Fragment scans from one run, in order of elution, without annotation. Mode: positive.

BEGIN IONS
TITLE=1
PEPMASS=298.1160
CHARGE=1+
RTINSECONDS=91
70.0656 10
160.0548 33
195.9135 7
216.8696 7
224.8263 15
229.1126 15
254.0647 9
257.1074 18
272.0754 17
275.1177 100
284.0308 18
298.1128 70
END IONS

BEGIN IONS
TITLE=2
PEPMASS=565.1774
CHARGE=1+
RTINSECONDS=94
224.8361 12
224.8589 5
235.0198 10
323.0688 7
341.0590 28
359.0711 100
369.0532 16
519.1695 14
537.1841 29
END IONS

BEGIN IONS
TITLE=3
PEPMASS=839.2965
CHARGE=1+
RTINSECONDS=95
138.9220 6
151.8223 5
224.8293 12
224.8522 9
263.3237 5
319.0721 9
319.1119 28
337.0800 100
337.1211 5
355.0889 10
604.5392 6
END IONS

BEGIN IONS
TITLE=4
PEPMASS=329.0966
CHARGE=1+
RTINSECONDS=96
53.0193 5
81.8721 5
123.0784 9
183.9385 5
236.8075 5
240.0589 12
258.0683 7
267.8501 6
294.9687 6
301.1032 20
319.1134 100
329.0977 60
END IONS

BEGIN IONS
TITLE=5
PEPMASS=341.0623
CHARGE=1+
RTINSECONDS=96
80.9484 63
91.0577 20
188.2139 13
204.9973 41
221.0712 30
221.0976 54
235.0186 30
284.1797 15
325.7253 17
341.0615 100
END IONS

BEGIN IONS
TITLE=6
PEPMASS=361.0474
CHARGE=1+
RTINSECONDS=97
209.0004 15
227.0096 6
315.0396 4
333.0087 6
333.0526 100
339.0041 3
END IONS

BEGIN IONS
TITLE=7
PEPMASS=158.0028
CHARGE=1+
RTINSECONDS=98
72.0813 5
78.9976 10
97.0079 37
106.9921 22
113.0599 4
125.0026 100
END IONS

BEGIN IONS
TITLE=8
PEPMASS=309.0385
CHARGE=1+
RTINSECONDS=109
63.9706 6
80.9482 17
168.0138 9
181.0848 7
218.9100 35
218.9364 11
233.0400 9
235.0180 17
261.0341 9
279.0451 37
303.3211 7
309.0376 100
END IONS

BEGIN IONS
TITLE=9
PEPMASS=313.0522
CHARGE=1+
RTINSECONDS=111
55.9846 5
84.9601 15
91.1146 6
127.9559 5
237.0536 11
255.0645 67
273.0761 11
285.0576 58
303.0683 100
END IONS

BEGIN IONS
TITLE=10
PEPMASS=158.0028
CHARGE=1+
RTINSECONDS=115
72.0814 5
78.9976 9
97.0079 36
106.9922 22
113.0600 5
125.0026 100
148.0185 3
END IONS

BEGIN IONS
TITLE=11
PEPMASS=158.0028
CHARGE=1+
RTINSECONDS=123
72.0813 5
78.9976 8
97.0080 33
106.9923 20
113.0598 4
125.0026 100
END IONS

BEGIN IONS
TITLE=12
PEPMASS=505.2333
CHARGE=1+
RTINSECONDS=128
84.9602 64
102.9705 9
218.7545 12
267.1002 5
285.1117 35
295.0934 9
303.1227 25
313.1066 100
331.1175 42
336.1217 4
END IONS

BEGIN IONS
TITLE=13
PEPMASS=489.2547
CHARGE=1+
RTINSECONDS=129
66.9977 4
74.0968 5
111.9930 5
179.0020 4
188.8872 5
193.1339 20
251.1250 6
269.1353 17
279.1190 9
287.1432 29
297.1292 100
303.3301 12
315.1397 70
320.1441 5
348.0162 5
479.2683 10
489.2595 6
END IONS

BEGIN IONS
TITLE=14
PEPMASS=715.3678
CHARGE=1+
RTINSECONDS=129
84.9602 30
219.9750 6
220.0013 15
285.1125 22
295.0958 7
303.1234 18
303.3286 3
313.1069 100
331.1173 47
336.1212 3
591.1544 3
END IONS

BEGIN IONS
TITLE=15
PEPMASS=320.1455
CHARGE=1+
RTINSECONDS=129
53.9629 3
70.0655 7
85.9579 4
184.0467 4
193.1339 28
224.8193 4
224.8397 5
240.0574 4
251.1233 10
254.1243 5
269.1336 24
279.1185 9
287.1448 43
297.0918 7
297.1293 100
315.1400 69
END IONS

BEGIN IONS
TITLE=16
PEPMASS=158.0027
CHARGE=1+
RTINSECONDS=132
72.0813 4
78.9975 8
97.0079 36
106.9922 22
113.0600 4
125.0026 100
148.0182 4
END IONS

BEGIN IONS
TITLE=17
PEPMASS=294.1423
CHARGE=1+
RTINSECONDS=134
50.0516 4
70.0405 23
75.0822 4
224.8245 10
294.1425 100
END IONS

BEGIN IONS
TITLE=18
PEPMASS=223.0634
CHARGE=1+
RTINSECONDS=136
62.9588 52
91.0583 100
104.0370 44
110.0971 54
END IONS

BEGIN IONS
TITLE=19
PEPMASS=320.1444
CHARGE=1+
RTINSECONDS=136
80.1097 4
193.1335 25
223.2062 11
251.1228 9
269.1343 17
279.1210 6
287.1441 39
297.0925 6
297.1291 100
315.1396 49
320.1467 7
END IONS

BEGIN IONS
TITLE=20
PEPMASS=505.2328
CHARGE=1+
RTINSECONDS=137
84.9602 72
90.8668 4
102.9704 11
224.8201 8
224.8422 4
267.1019 5
272.1077 4
285.1123 38
295.0969 10
303.1230 30
313.1064 100
331.1169 42
483.0088 5
END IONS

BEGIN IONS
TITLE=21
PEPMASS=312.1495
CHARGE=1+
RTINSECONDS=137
70.0655 4
74.0971 5
155.0729 3
158.0395 8
160.0550 18
167.0809 31
187.0658 4
224.8208 5
225.1179 3
229.0772 4
243.1285 6
253.1126 10
268.0791 3
269.1078 19
271.1226 18
282.0577 3
286.0925 9
287.1186 9
289.1335 100
289.1703 5
312.1494 14
END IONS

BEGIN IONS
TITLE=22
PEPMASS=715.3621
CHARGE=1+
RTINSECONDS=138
84.9601 28
98.1108 5
217.9309 20
217.9576 40
285.1112 12
295.0971 12
303.1227 10
303.3293 11
313.1065 100
331.1164 40
337.2116 6
344.7716 7
604.7107 6
628.2253 6
END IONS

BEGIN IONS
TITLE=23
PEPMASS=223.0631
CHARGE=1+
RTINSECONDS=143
90.0290 49
91.0579 100
102.0154 59
139.9730 51
153.1141 52
163.1578 64
223.0626 90
END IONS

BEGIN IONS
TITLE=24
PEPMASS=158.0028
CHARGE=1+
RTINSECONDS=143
72.0814 4
78.9975 10
97.0079 35
106.9922 22
113.0602 4
125.0026 100
END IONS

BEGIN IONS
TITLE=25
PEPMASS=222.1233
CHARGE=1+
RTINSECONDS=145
52.0279 4
59.9023 4
90.9349 4
91.0575 11
114.0474 4
137.8885 4
138.8163 4
180.0767 100
205.8645 4
218.0027 42
222.1237 81
END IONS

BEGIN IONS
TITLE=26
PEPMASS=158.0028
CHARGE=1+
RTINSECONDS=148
72.0814 4
78.9975 8
97.0079 37
106.9922 21
113.0598 3
125.0025 100
130.0651 41
END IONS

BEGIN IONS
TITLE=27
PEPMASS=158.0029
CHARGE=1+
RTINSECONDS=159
72.0812 4
78.9975 9
97.0080 32
106.9922 23
113.0600 5
125.0026 100
148.0183 5
END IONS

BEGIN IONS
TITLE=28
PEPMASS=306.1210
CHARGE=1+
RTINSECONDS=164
91.9041 4
306.1210 100
END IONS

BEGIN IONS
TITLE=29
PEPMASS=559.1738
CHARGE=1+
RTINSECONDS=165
62.0267 4
79.9617 4
152.9151 5
217.8228 15
217.8490 36
232.1003 5
276.0411 100
303.3253 9
306.1204 15
308.7129 4
310.0729 4
494.1190 6
END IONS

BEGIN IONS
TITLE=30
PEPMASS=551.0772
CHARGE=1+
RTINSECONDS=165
62.9823 3
70.0662 3
71.9827 5
201.9910 67
217.9610 36
298.0232 100
303.3314 6
389.0869 4
466.8833 4
END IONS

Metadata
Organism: Bacillus subtilis
Mass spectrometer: Q Exactive HF
Preparation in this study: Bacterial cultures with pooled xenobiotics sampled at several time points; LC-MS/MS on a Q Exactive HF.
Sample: time: time point 5; method: Q Exactive HF
Dataset: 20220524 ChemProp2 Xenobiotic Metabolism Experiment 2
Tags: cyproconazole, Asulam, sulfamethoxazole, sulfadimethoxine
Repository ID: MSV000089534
